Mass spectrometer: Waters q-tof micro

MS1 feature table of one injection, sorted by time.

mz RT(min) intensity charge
829.680 3.86 2.6e3 1
797.523 3.86 1.8e3 -
910.551 3.86 1.4e3 -
887.566 3.87 1.2e4 -
777.531 3.87 3.1e3 -
845.576 3.87 2.3e3 -
817.598 3.87 1.9e3 -
1192.814 3.87 1.6e3 1
814.547 3.87 4.9e3 -
855.572 3.87 4.5e3 -
844.592 3.87 4.2e3 -
788.531 3.87 3.6e3 -
835.594 3.87 3.6e3 1
792.569 3.87 3.2e3 -
880.585 3.87 2.7e3 -
840.623 3.87 1.9e3 -
651.528 3.87 1.4e3 -
755.543 3.87 1.5e3 -
873.550 3.88 6.7e3 1
639.535 3.88 5.9e3 1
890.573 3.88 2.5e3 1
776.532 3.88 6.9e3 -
857.579 3.88 3.7e3 -
889.566 3.88 2.8e3 -
814.609 3.88 1.8e3 -
881.592 3.88 1.8e3 -
1192.796 3.88 1.5e3 -
613.520 3.88 9.7e3 1
715.511 3.88 8.1e3 -
821.530 3.88 5.5e3 1
899.567 3.88 2.4e3 1
889.553 3.88 2.0e3 -
563.501 3.89 2.1e3 -
774.571 3.89 2.0e3 -
897.570 3.89 1.5e3 -
791.546 3.89 9.6e3 -
872.545 3.89 5.7e3 -
816.589 3.89 4.6e3 -
786.584 3.89 2.3e3 -
772.544 3.89 1.4e3 -
820.525 3.89 1.1e4 -
743.548 3.89 2.6e3 -
629.537 3.89 1.7e3 -
573.486 3.89 1.5e3 -
756.482 3.90 4.2e3 1
840.547 3.90 3.3e3 -
585.524 3.90 2.2e3 1
831.695 3.90 2.2e3 1
872.591 3.90 1.6e3 -
708.495 3.90 1.4e3 -
845.558 3.90 2.5e3 -
589.519 3.91 5.1e3 -
612.544 3.91 3.0e3 -
849.556 3.91 1.6e3 1
733.536 3.91 1.5e3 -
872.556 3.91 5.7e3 -
808.505 3.91 3.0e3 -
760.510 3.91 2.2e3 -
897.584 3.91 1.7e3 -
717.580 3.91 1.6e3 -
874.539 3.91 1.4e3 1
844.532 3.91 2.6e3 -
702.552 3.91 2.2e3 -
814.570 3.91 2.1e3 -
702.486 3.92 4.4e3 1
611.541 3.92 7.0e3 -
841.569 3.92 3.4e3 -
590.522 3.92 2.4e3 -
688.536 3.92 2.4e3 -
597.486 3.92 2.1e3 1
748.546 3.92 2.1e3 -
629.549 3.92 1.8e3 -
708.554 3.92 1.7e3 1
715.572 3.92 1.1e4 1
797.579 3.92 3.1e3 1
843.568 3.92 1.5e3 -
866.571 3.92 1.4e3 -
816.558 3.93 1.1e4 1
760.500 3.93 3.2e3 1
722.588 3.93 1.4e3 -
688.488 3.93 3.4e3 -
802.605 3.93 2.0e3 -
743.542 3.93 1.8e3 -
773.525 3.93 1.6e3 -
573.491 3.93 1.5e3 -
1199.777 3.93 7.0e3 -
782.496 3.93 4.1e3 -
834.522 3.93 3.0e3 1
365.303 3.93 1.7e3 -
365.312 3.94 1.9e3 -
776.555 3.94 6.7e3 1
734.563 3.94 5.5e3 1
823.517 3.94 1.9e3 1
763.538 3.94 1.6e3 -
774.547 3.94 1.5e3 -
742.576 3.94 2.4e3 -
725.557 3.95 6.0e3 -
788.542 3.95 3.5e3 -
623.504 3.95 3.5e3 -
602.521 3.95 3.2e3 -
625.516 3.95 1.8e3 -
905.603 3.95 1.6e3 -
371.362 3.95 1.5e3 -
829.681 3.95 5.3e3 1
786.509 3.95 4.8e3 1
836.543 3.95 3.0e3 -
1198.830 3.95 1.9e3 -
810.525 3.95 1.7e3 -
801.570 3.95 1.7e3 -
905.591 3.95 1.7e3 -
734.569 3.96 6.0e3 -
728.525 3.96 4.6e3 -
861.552 3.96 2.8e3 -
802.542 3.96 2.1e3 -
748.524 3.96 1.4e3 -
161.134 3.96 1.4e3 -
563.505 3.96 5.6e3 1
741.518 3.96 4.4e3 -
712.524 3.96 3.9e3 1
688.529 3.96 3.7e3 -
803.571 3.96 1.8e3 -
814.542 3.96 8.8e3 -
688.506 3.96 5.5e3 -
636.499 3.96 2.6e3 1
787.527 3.96 2.2e3 1
779.608 3.96 1.6e3 -
795.503 3.97 2.4e3 1
802.587 3.97 2.4e3 -
884.615 3.97 2.1e3 -
792.587 3.97 1.0e4 1
772.531 3.97 7.7e3 1
761.581 3.97 2.4e3 -
776.516 3.97 1.7e3 -
748.555 3.98 2.7e3 -
623.386 3.98 2.2e3 -
689.494 3.98 1.7e3 -
843.584 3.98 1.6e3 -
933.547 3.99 7.5e3 1
760.580 3.99 6.9e3 -
742.542 3.99 4.0e3 -
773.560 3.99 1.8e3 -
913.521 3.99 1.5e3 1
928.593 4.00 7.1e3 1
777.608 4.00 5.9e3 -
909.548 4.00 3.2e3 1
786.581 4.00 2.5e3 -
803.649 4.00 2.2e3 -
807.028 4.00 5.9e3 -
816.553 4.00 4.8e3 -
666.638 4.00 2.5e3 1
816.565 4.00 7.8e3 -
864.625 4.00 3.9e3 -
870.617 4.00 2.3e3 -
704.565 4.00 1.7e3 -
696.498 4.01 9.8e3 -
896.541 4.01 7.1e3 1
908.615 4.01 4.0e3 -
620.464 4.01 1.3e3 -
802.525 4.01 1.5e3 1
881.602 4.02 2.6e3 -
786.533 4.02 2.5e3 -
812.554 4.02 2.0e3 -
923.559 4.02 3.2e3 -
774.574 4.03 1.5e3 -
930.607 4.03 7.3e3 1
786.542 4.03 3.8e3 -
803.624 4.03 2.4e3 -
769.493 4.03 2.1e3 -
909.565 4.03 1.9e3 -
907.597 4.03 1.7e3 -
767.580 4.03 4.8e3 -
879.572 4.03 1.4e3 -
913.579 4.04 1.0e4 1
714.514 4.04 9.4e3 -
861.547 4.04 6.1e3 1
890.639 4.04 3.1e3 -
833.049 4.04 1.7e3 -
881.574 4.04 1.6e3 -
935.573 4.04 1.6e3 -
922.557 4.04 4.7e3 -
768.493 4.04 4.1e3 1
726.510 4.04 3.5e3 1
786.593 4.04 3.3e3 1
767.546 4.05 9.6e3 -
786.609 4.05 2.1e3 -
836.531 4.05 1.7e3 -
782.490 4.05 1.6e3 1
750.549 4.05 1.6e3 -
741.529 4.05 1.1e4 -
668.548 4.05 5.0e3 1
686.556 4.05 3.7e3 1
715.507 4.05 3.3e3 -
878.577 4.05 3.3e3 -
847.595 4.05 2.9e3 1
339.291 4.05 2.2e3 -
760.520 4.05 2.1e3 -
891.641 4.05 1.9e3 -
813.540 4.05 1.6e3 -
890.569 4.05 1.5e3 -
556.530 4.05 6.7e3 1
773.575 4.05 4.7e3 -
909.542 4.05 4.1e3 -
676.492 4.05 3.1e3 1
760.558 4.05 2.4e3 -
742.517 4.05 1.9e3 -
898.541 4.05 1.6e3 -
847.540 4.06 3.5e3 -
161.132 4.06 1.5e3 -
831.570 4.06 1.1e4 -
765.541 4.06 1.1e4 -
767.557 4.06 9.8e3 -
736.584 4.06 9.3e3 1
846.591 4.06 5.0e3 -
750.597 4.06 2.4e3 1
831.690 4.06 2.0e3 -
818.569 4.06 1.8e3 -
773.526 4.06 1.8e3 -
899.556 4.06 1.5e3 -
846.609 4.06 4.0e3 -
817.551 4.06 2.9e3 -
724.515 4.06 2.6e3 -
910.547 4.06 2.6e3 -
812.542 4.06 2.3e3 -
814.535 4.06 1.4e3 -
729.558 4.07 2.4e3 -
754.564 4.07 2.2e3 -
768.525 4.07 3.5e3 -
873.545 4.07 2.6e3 -
781.547 4.07 1.8e3 -
774.513 4.07 1.7e3 -
802.552 4.07 1.6e3 -
702.529 4.07 1.2e4 -
816.552 4.07 6.2e3 -
866.640 4.07 1.5e3 -
729.516 4.07 1.4e3 -
702.541 4.08 8.2e3 -
805.592 4.08 5.6e3 -
818.601 4.08 3.9e3 -
800.562 4.08 1.7e3 -
760.592 4.08 1.7e3 -
737.573 4.08 1.5e3 -
607.389 4.08 2.1e3 1
739.546 4.08 1.4e3 -
762.601 4.08 4.1e3 1
898.554 4.08 3.4e3 -
605.316 4.08 2.9e3 1
622.479 4.08 2.2e3 -
840.620 4.08 1.6e3 -
798.543 4.08 1.5e3 1
712.518 4.08 1.5e3 -
793.545 4.09 4.1e3 -
708.268 4.09 3.2e3 1
814.560 4.09 2.1e3 -
739.535 4.09 1.5e3 -
820.520 4.09 7.2e3 -
338.342 4.09 2.8e3 -
817.588 4.09 2.0e3 -
796.505 4.09 1.8e3 -
688.519 4.09 1.8e3 -
689.532 4.09 1.4e3 -
702.506 4.10 7.3e3 -
861.607 4.10 2.5e3 -
781.554 4.10 2.5e3 -
747.570 4.10 2.2e3 -
794.495 4.10 1.8e3 -
409.383 4.10 3.6e3 -
710.263 4.10 2.2e3 1
762.516 4.10 1.8e3 -
829.669 4.10 1.7e3 -
846.598 4.10 3.4e3 -
788.540 4.10 3.2e3 -
778.601 4.10 2.8e3 -
823.533 4.10 1.9e3 1
897.556 4.10 1.6e3 -
776.605 4.10 1.5e3 -
880.586 4.11 8.8e3 1
816.573 4.11 6.1e3 -
678.543 4.11 3.3e3 -
191.180 4.11 2.4e3 -
786.521 4.11 2.2e3 -
738.530 4.11 2.2e3 -
774.539 4.11 2.1e3 -
724.528 4.11 1.6e3 -
822.578 4.11 3.5e3 1
848.541 4.11 2.1e3 -
750.559 4.11 4.8e3 1
615.533 4.11 2.5e3 -
842.573 4.11 2.3e3 1
551.503 4.11 2.3e3 -
808.510 4.11 2.0e3 -
769.564 4.11 1.7e3 -
715.498 4.11 1.7e3 -
714.506 4.12 6.8e3 -
819.593 4.12 1.9e3 -
860.533 4.12 1.8e3 -
839.545 4.12 1.8e3 -
755.541 4.12 6.9e3 -
814.570 4.12 4.8e3 1
818.573 4.12 3.4e3 -
727.570 4.12 2.2e3 -
798.585 4.12 1.9e3 -
875.560 4.12 1.5e3 -
586.439 4.12 6.9e3 1
779.600 4.12 1.5e3 -
544.457 4.12 1.4e3 -
778.569 4.13 5.7e3 -
857.578 4.13 2.9e3 -
822.525 4.13 2.8e3 -
715.509 4.13 2.0e3 -
775.535 4.13 1.6e3 -
714.540 4.13 3.9e3 -
857.586 4.13 2.5e3 -
796.509 4.13 1.8e3 1
818.551 4.13 1.4e3 -
752.548 4.13 9.1e3 1
786.507 4.13 6.5e3 1
676.526 4.13 4.1e3 1
776.574 4.13 2.9e3 1
760.516 4.13 2.9e3 -
770.497 4.13 2.6e3 -
885.549 4.13 2.0e3 1
727.559 4.13 2.0e3 -
747.559 4.13 1.7e3 -
812.523 4.14 8.6e3 1
744.486 4.14 4.8e3 1
623.503 4.14 6.8e3 1
761.530 4.14 1.8e3 -
909.547 4.15 8.4e3 1
649.520 4.15 6.8e3 1
579.526 4.15 3.2e3 1
913.580 4.15 8.2e3 1
930.607 4.15 5.6e3 1
816.557 4.16 7.7e3 1
583.319 4.16 1.4e3 -
862.626 4.17 7.0e3 -
707.168 4.17 6.9e3 -
707.033 4.17 6.0e3 -
707.318 4.17 1.9e3 -
341.307 4.17 3.6e3 -
844.610 4.17 1.6e3 -
703.346 4.17 1.4e3 -
685.564 4.17 3.9e3 1
371.263 4.17 1.6e3 -
705.154 4.17 1.5e3 3
704.840 4.18 4.9e3 2
863.634 4.18 3.6e3 1
704.711 4.18 1.8e3 -
794.553 4.18 1.6e3 -
865.567 4.18 1.6e3 -
704.635 4.18 6.0e3 -
704.356 4.18 3.5e3 -
703.216 4.18 1.6e3 -
492.477 4.19 4.3e3 1
798.596 4.20 2.0e3 -
732.321 4.20 1.5e3 -
778.543 4.20 1.5e3 -
847.599 4.20 1.4e3 -
733.283 4.21 1.9e3 -
743.591 4.21 1.4e3 -
734.210 4.21 8.2e3 -
733.352 4.21 5.8e3 2
734.286 4.21 2.6e3 -
734.152 4.21 2.0e3 -
732.177 4.21 1.4e3 -
733.619 4.22 4.9e3 -
732.354 4.22 1.8e3 -
734.709 4.22 1.4e3 -
732.295 4.22 1.8e3 -
838.613 4.22 1.5e3 -
678.542 4.23 9.6e3 1
718.556 4.23 1.5e3 -
732.218 4.23 1.4e3 -
728.543 4.24 2.6e3 -
759.826 4.24 1.9e3 -
752.525 4.24 2.7e3 -
763.584 4.24 2.4e3 -
742.572 4.25 7.7e3 1
760.389 4.25 4.8e3 -
759.379 4.25 2.5e3 2
536.505 4.25 3.8e3 1
759.492 4.25 1.7e3 -
769.576 4.25 1.6e3 -
551.504 4.25 9.6e3 1
728.525 4.26 2.9e3 -
831.590 4.26 2.3e3 -
718.548 4.26 2.0e3 -
339.288 4.26 1.8e3 -
776.550 4.26 1.4e3 -
756.549 4.26 1.1e4 1
771.581 4.26 3.5e3 -
797.523 4.26 2.9e3 -
890.580 4.26 2.2e3 -
732.308 4.26 1.6e3 -
768.571 4.27 5.9e3 -
859.599 4.27 1.7e3 -
819.588 4.27 1.6e3 -
771.515 4.27 7.7e3 1
744.548 4.27 3.4e3 -
751.531 4.27 2.7e3 -
765.541 4.27 1.4e3 -
